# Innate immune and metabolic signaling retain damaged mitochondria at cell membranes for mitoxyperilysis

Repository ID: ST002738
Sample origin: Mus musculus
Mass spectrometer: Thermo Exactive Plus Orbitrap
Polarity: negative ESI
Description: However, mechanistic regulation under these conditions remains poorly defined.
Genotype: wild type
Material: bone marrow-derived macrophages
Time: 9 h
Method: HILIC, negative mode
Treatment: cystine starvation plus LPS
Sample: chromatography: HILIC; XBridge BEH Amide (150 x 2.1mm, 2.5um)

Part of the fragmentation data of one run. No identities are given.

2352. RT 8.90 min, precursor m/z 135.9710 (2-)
strong (>30%): 135.971
medium (5-30%): 80.965 109.942
weak (<5%): 60.621 61.516 63.711 67.081 88.616 91.634 92.051 96.313 97.812 101.204 102.971 105.960 108.046 109.257 115.494 127.753

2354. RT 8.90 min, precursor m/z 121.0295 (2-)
strong (>30%): 121.030
weak (<5%): 61.988 66.495 89.892 107.455 113.974 119.071

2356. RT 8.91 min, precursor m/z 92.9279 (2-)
strong (>30%): 92.928

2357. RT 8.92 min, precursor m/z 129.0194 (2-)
strong (>30%): 85.029
medium (5-30%): 129.019

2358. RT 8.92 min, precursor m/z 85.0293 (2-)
strong (>30%): 85.029
weak (<5%): 98.059

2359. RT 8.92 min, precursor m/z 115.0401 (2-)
strong (>30%): 71.050 115.040
medium (5-30%): 69.034 71.013
weak (<5%): 97.029 97.931 113.024

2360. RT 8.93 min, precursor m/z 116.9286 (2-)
strong (>30%): 116.929
medium (5-30%): 59.013 99.926
weak (<5%): 73.029 87.045

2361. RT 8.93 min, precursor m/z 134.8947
strong (>30%): 134.895
weak (<5%): 99.926

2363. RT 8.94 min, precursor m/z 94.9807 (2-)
strong (>30%): 94.981
medium (5-30%): 79.957
weak (<5%): 91.634

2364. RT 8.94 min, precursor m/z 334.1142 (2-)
strong (>30%): 74.007 91.633 124.007
medium (5-30%): 58.001 60.106 67.127 67.865 69.273 71.602 72.085 77.174 88.645 93.105 106.756 113.738 123.370 128.065 246.770 247.424 325.989 342.592

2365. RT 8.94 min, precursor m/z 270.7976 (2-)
strong (>30%): 92.928 94.925
medium (5-30%): 96.922 152.884
weak (<5%): 154.881

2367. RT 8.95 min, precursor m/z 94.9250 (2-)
strong (>30%): 94.925
medium (5-30%): 79.957

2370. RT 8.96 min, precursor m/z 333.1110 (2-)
strong (>30%): 74.007 192.049
medium (5-30%): 55.361 71.994 83.501 91.633 94.434 94.925 96.990 99.929 107.265 110.895 126.981 147.707 156.504 289.086
weak (<5%): 52.347 53.097 56.242 56.931 58.708 97.573

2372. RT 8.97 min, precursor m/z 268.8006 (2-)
strong (>30%): 92.928 94.925
medium (5-30%): 150.887 152.884

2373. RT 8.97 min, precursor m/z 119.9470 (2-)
strong (>30%): 61.988
weak (<5%): 79.957 119.947

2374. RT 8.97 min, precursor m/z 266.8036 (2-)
strong (>30%): 92.928
medium (5-30%): 135.031 150.887

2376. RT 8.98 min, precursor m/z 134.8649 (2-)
strong (>30%): 134.865
weak (<5%): 99.926

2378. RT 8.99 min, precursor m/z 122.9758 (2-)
strong (>30%): 79.957 94.981 122.976
weak (<5%): 59.013 64.970

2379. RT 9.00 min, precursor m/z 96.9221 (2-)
strong (>30%): 96.922
medium (5-30%): 81.953
weak (<5%): 62.184 67.633 68.770 69.034 75.836 88.678 91.634 93.955 111.382

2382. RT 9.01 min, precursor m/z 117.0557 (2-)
strong (>30%): 59.013 99.926 117.056
medium (5-30%): 73.029 87.045

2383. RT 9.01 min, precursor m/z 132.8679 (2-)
strong (>30%): 132.868
weak (<5%): 75.008

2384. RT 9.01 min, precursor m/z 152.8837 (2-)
strong (>30%): 92.928 94.925 94.981
weak (<5%): 78.959

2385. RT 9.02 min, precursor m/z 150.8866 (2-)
strong (>30%): 92.928
medium (5-30%): 80.965 91.633

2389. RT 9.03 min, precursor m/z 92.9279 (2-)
strong (>30%): 92.928
weak (<5%): 93.034

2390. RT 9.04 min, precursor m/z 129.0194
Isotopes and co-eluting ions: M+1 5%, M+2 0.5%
strong (>30%): 85.029
medium (5-30%): 129.019

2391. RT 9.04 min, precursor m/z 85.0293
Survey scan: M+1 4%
strong (>30%): 85.029
weak (<5%): 84.951

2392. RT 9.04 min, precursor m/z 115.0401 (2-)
strong (>30%): 71.050 115.040
medium (5-30%): 69.034 71.013
weak (<5%): 97.029 97.931 113.024

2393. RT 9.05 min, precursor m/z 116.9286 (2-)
strong (>30%): 116.929
medium (5-30%): 59.013 99.926
weak (<5%): 73.029 87.045

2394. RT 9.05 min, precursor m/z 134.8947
strong (>30%): 134.895
weak (<5%): 99.926

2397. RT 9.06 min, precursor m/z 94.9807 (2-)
strong (>30%): 94.981
medium (5-30%): 79.957
weak (<5%): 67.030

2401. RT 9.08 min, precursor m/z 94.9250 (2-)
strong (>30%): 94.925
medium (5-30%): 79.957
weak (<5%): 67.030

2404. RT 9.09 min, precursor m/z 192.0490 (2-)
strong (>30%): 74.007 74.024

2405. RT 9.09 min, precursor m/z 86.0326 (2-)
strong (>30%): 86.033
weak (<5%): 54.486 56.766 59.868 60.471 66.587 67.155 69.556 74.997 77.840 78.793 83.344 90.363 91.222 96.713 98.896 101.724

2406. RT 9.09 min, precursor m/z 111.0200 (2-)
strong (>30%): 111.020
weak (<5%): 52.552 60.891 63.601 64.140 67.018 79.957 80.614 83.050 90.538 95.934 95.952 113.040 129.002

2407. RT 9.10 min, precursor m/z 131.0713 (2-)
strong (>30%): 73.029 87.045 131.071
medium (5-30%): 59.013 85.029 85.066 113.025
weak (<5%): 91.634 103.077 113.061

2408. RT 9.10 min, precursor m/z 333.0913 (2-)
strong (>30%): 74.007 192.049
weak (<5%): 71.991 171.060

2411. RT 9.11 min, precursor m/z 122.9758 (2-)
strong (>30%): 79.957 94.981 122.976
weak (<5%): 64.970

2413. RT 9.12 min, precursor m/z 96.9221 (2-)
strong (>30%): 96.922
weak (<5%): 69.034 78.959 81.953 107.657

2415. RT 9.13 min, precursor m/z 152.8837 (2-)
strong (>30%): 92.928 94.925
medium (5-30%): 94.981
weak (<5%): 78.959

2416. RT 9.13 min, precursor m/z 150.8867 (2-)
strong (>30%): 92.928
weak (<5%): 80.965
